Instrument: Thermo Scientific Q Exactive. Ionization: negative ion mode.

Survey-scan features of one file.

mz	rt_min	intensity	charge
377.147	11.45	3.8e5	-
116.980	11.46	2.1e5	-
75.009	11.47	5.8e5	-
247.950	11.47	2.2e5	-
87.009	11.48	5.3e5	-
148.044	11.48	1.9e5	-
232.083	11.49	2.0e5	-
126.905	11.49	3.9e5	-
75.009	11.50	6.7e5	-
116.973	11.50	2.6e5	-
185.171	11.50	2.3e5	-
223.057	11.50	1.9e5	-
106.041	11.51	2.3e5	-
212.093	11.52	4.0e5	-
184.981	11.52	2.4e5	-
275.114	11.53	3.4e5	-
245.220	11.53	3.0e5	-
141.070	11.53	2.0e5	-
288.109	11.53	1.9e5	-
247.082	11.53	1.8e5	-
184.995	11.55	5.3e5	-
244.973	11.55	2.6e5	-
247.945	11.55	2.0e5	-
140.963	11.55	1.9e5	-
126.905	11.56	3.8e5	-
184.998	11.57	4.2e5	-
106.041	11.57	3.1e5	-
247.950	11.57	1.8e5	-
304.061	11.59	7.3e5	1
185.158	11.62	2.6e5	-
141.072	11.62	1.7e5	-
116.973	11.64	2.4e5	-
140.965	11.66	2.0e5	-
106.041	11.67	2.7e5	-
156.030	11.68	1.9e5	-
205.072	11.70	4.1e5	-
126.905	11.72	4.3e5	-
106.041	11.80	3.1e5	-
784.151	11.83	5.0e5	1
391.572	11.83	2.0e5	-
232.083	11.84	2.1e5	-
126.905	11.85	3.8e5	-
141.071	11.86	2.0e5	-
138.020	11.88	1.0e6	1
94.030	11.88	8.3e5	1
140.963	11.88	2.1e5	-
189.041	11.88	3.5e5	1
172.958	11.92	2.6e5	-
288.109	11.94	1.8e5	-
141.070	11.94	1.9e5	-
126.905	11.96	3.8e5	-
296.942	12.02	1.8e5	-
126.905	12.05	3.7e5	-
254.991	12.10	1.8e5	-
664.118	12.10	5.4e5	1
205.072	12.10	5.3e5	-
141.070	12.14	2.0e5	-
191.056	12.15	1.9e5	-
116.929	12.16	9.6e5	-
126.905	12.16	3.6e5	-
126.905	12.18	3.7e5	-
141.072	12.22	1.8e5	-
126.905	12.24	3.6e5	-
106.041	12.24	2.9e5	-
177.041	12.25	2.7e5	1
140.963	12.27	1.8e5	-
140.963	12.29	2.1e5	-
126.905	12.29	3.8e5	-
124.984	12.32	2.2e5	-
181.010	12.32	4.0e5	-
126.905	12.32	3.7e5	-
141.070	12.34	2.0e5	-
112.937	12.36	1.8e5	-
86.000	12.37	1.6e6	-
140.964	12.37	2.0e5	-
193.035	12.38	1.1e6	-
320.093	12.39	1.2e6	1
126.905	12.39	3.6e5	-
141.071	12.41	2.0e5	-
100.986	12.42	2.3e5	-
126.905	12.45	3.3e5	-
126.905	12.53	3.1e5	-
123.858	12.53	2.0e5	-
140.963	12.53	1.9e5	-
123.946	12.54	2.1e5	-
141.070	12.54	1.9e5	-
123.859	12.57	2.3e5	-
140.964	12.57	2.0e5	-
125.855	12.57	1.7e5	-
123.947	12.57	2.5e5	-
125.946	12.57	1.9e5	-
140.963	12.59	2.0e5	-
106.041	12.59	1.9e5	-
147.947	12.61	1.4e6	1
103.957	12.63	4.6e5	-
123.858	12.63	3.0e5	-
125.854	12.63	2.3e5	-
123.946	12.64	3.1e5	-
146.908	12.64	2.8e5	-
125.944	12.64	2.4e5	-
141.070	12.64	2.0e5	-
115.940	12.65	1.7e5	-
236.879	12.66	3.2e5	-
235.954	12.66	2.6e5	-
105.955	12.66	2.4e5	-
238.878	12.66	2.9e5	-
224.804	12.66	2.8e5	-
217.836	12.66	2.4e5	-
123.859	12.67	3.5e5	-
140.964	12.67	2.0e5	-
205.867	12.67	5.9e5	1
125.855	12.67	2.7e5	-
203.869	12.68	6.7e5	-
218.828	12.68	2.4e5	-
226.801	12.68	1.9e5	-
141.071	12.68	2.0e5	-
216.831	12.69	1.3e6	-
126.905	12.70	2.2e5	-
225.796	12.72	1.6e6	-
227.794	12.72	4.1e5	-
124.905	12.72	3.2e5	-
90.971	12.74	1.7e5	-
247.843	12.75	4.2e5	-
245.845	12.75	3.6e5	-
193.065	12.75	2.5e5	-
123.859	12.76	3.7e5	-
125.855	12.76	2.9e5	-
126.905	12.76	2.4e5	-
136.863	12.77	8.3e5	-
146.103	12.77	4.8e5	-
175.036	12.77	2.6e5	-
231.024	12.78	4.8e5	-
249.841	12.78	1.8e5	-
404.057	12.78	3.8e5	2
337.064	12.78	2.4e5	1
132.964	12.78	2.0e5	-
164.039	12.79	8.9e5	-
250.031	12.79	3.0e5	-
88.040	12.79	2.9e5	-
315.081	12.80	5.1e5	1
168.028	12.80	1.4e6	-
403.556	12.80	1.4e6	-
228.049	12.80	7.2e5	-
106.041	12.80	3.7e5	-
148.050	12.80	3.7e5	-
125.944	12.80	2.7e5	-
245.971	12.80	2.5e5	-
808.119	12.80	2.4e5	1
141.070	12.80	2.1e5	-
164.039	12.83	1.1e6	-
133.063	12.83	3.0e5	-
126.905	12.84	2.4e5	-
261.987	12.84	1.8e5	-
164.039	12.85	1.3e6	-
288.120	12.85	1.1e6	1
209.042	12.85	2.3e5	-
328.059	12.85	8.3e5	-
173.057	12.85	4.0e5	-
98.967	12.85	3.4e5	-
145.991	12.86	3.5e5	-
219.563	12.89	1.3e6	-
440.133	12.89	8.1e5	-
126.905	12.91	2.9e5	-
328.080	12.91	2.3e5	-
382.551	12.92	3.9e5	-
133.064	12.92	3.2e5	-
220.065	12.92	2.6e5	-
191.056	12.93	2.1e5	-
134.018	12.93	1.3e6	-
126.905	12.93	2.6e5	-
304.061	12.94	9.1e5	1
106.041	12.94	5.0e5	-
370.128	12.94	4.9e5	-
98.967	12.94	2.6e5	-
203.056	12.94	9.5e5	1
279.035	12.94	2.4e5	-
217.072	12.95	3.8e5	1
245.067	12.95	2.4e5	-
225.004	12.95	8.7e5	-
563.124	12.95	6.1e5	1
115.004	12.96	1.6e6	-
123.946	12.96	3.2e5	-
367.057	12.96	3.2e5	-
74.025	12.97	4.6e5	-
219.051	12.97	4.0e5	-
344.006	12.97	2.3e5	-
236.988	12.97	1.5e6	-
305.045	12.97	4.7e5	-
235.992	12.97	3.5e5	-
96.931	12.97	2.9e5	-
118.092	12.97	2.4e5	-
125.944	12.97	2.4e5	-
201.041	12.97	1.8e5	-
608.080	12.98	3.1e5	-
314.966	12.98	2.6e5	-
302.534	12.99	1.2e6	-
404.044	12.99	1.2e6	-
628.057	12.99	2.8e5	-
87.009	12.99	7.7e5	-
97.959	12.99	4.4e5	-
